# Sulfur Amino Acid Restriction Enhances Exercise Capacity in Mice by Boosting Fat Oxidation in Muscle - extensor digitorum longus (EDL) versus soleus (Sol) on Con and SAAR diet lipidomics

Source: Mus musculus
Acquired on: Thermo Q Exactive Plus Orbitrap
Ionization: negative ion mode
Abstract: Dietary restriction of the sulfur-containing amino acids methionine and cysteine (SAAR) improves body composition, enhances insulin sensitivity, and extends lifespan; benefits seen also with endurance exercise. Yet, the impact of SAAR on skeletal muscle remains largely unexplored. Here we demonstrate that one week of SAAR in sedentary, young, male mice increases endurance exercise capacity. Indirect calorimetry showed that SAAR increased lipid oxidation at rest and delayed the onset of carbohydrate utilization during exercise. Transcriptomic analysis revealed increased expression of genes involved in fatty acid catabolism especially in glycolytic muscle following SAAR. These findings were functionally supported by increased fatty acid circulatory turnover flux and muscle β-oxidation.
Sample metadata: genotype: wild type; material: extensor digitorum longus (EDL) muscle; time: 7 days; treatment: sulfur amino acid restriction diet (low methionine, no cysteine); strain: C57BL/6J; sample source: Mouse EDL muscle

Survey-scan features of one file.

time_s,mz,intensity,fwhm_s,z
686,257.819,1.5e5,52,-
686,961.569,1.5e5,13,-
686,327.207,1.5e5,11,-
686,386.270,1.2e5,8,-
686,335.296,1.2e5,35,-
687,975.546,3.5e5,10,1
687,593.515,2.8e5,25,1
687,270.109,1.3e5,7,-
689,466.073,5.0e5,11,1
689,269.393,3.8e5,8,-
689,319.264,2.5e5,60,1
689,967.571,1.5e5,17,1
690,656.512,1.2e5,21,-
692,395.353,2.8e5,46,1
692,249.150,1.2e5,56,-
692,802.503,1.2e5,27,-
693,509.458,3.5e5,14,1
693,931.594,2.8e5,11,1
693,403.264,2.1e5,11,1
693,745.503,2.0e5,17,1
693,343.264,1.9e5,38,-
693,255.822,1.5e5,56,-
693,383.353,1.4e5,48,-
694,479.447,1.1e6,13,1
694,778.503,8.7e5,24,1
694,406.278,1.4e5,11,-
694,339.302,1.3e5,11,-
694,542.442,1.2e5,11,-
696,623.526,3.8e5,21,1
696,487.328,2.0e5,56,-
696,579.132,1.7e5,11,-
696,581.130,1.2e5,11,-
697,806.532,4.9e5,17,1
697,706.280,1.2e5,8,-
699,566.524,1.4e5,14,-
699,411.385,1.3e5,16,-
700,859.588,1.0e6,46,1
700,523.401,1.7e5,11,1
700,628.517,1.4e5,14,1
701,734.311,5.9e5,11,-
